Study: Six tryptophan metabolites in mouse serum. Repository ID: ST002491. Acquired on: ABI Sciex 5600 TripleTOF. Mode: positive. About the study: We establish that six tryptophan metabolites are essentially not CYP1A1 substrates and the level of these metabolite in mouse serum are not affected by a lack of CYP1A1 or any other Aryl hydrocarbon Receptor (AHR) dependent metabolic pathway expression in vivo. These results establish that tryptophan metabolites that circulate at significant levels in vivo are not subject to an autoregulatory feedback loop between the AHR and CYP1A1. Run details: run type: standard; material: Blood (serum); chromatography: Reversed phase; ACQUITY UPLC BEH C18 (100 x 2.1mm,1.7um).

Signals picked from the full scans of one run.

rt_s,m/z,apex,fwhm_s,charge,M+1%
332,313.8830,4.2e1,18,-,-
334,309.2035,2.3e2,73,-,-
334,387.8452,1.0e2,13,-,-
334,371.3177,9.3e1,23,-,-
334,155.0692,7.1e1,26,-,-
334,375.8472,6.8e1,41,-,-
334,245.8945,5.5e1,28,-,-
334,394.3011,5.2e1,39,-,-
334,174.0541,5.2e1,10,-,-
337,356.2804,2.4e2,13,-,-
337,273.0944,2.4e2,8,-,-
337,313.1429,2.1e2,31,-,-
337,161.0957,1.9e2,44,-,-
337,114.9706,1.8e2,23,-,-
337,181.0891,1.2e2,28,-,-
337,191.9352,1.0e2,21,-,-
337,177.0909,9.9e1,60,-,-
337,303.8850,9.8e1,73,-,-
337,241.1073,9.4e1,13,-,-
337,241.2521,8.7e1,18,-,-
337,136.1122,8.4e1,16,-,-
337,193.0847,8.4e1,13,-,-
337,77.9982,8.2e1,39,-,-
337,161.0134,7.1e1,18,-,-
339,276.1171,5.9e1,21,-,-
339,135.0824,2.9e1,23,-,-
342,310.1166,6.1e1,16,-,-
342,355.1095,5.7e1,65,-,-
345,436.3464,6.7e1,54,-,-
345,295.8517,4.5e1,21,-,-
345,223.0626,4.0e1,47,-,-
345,123.0795,4.0e1,36,-,-
345,109.1005,3.2e1,13,-,-
347,413.2663,3.2e2,31,-,-
347,257.1460,1.0e2,34,-,-
347,241.8871,8.2e1,21,-,-
347,123.9652,7.5e1,62,-,-
347,141.0904,5.0e1,23,-,-
350,438.2427,3.5e2,16,-,-
350,371.1030,1.6e2,21,-,-
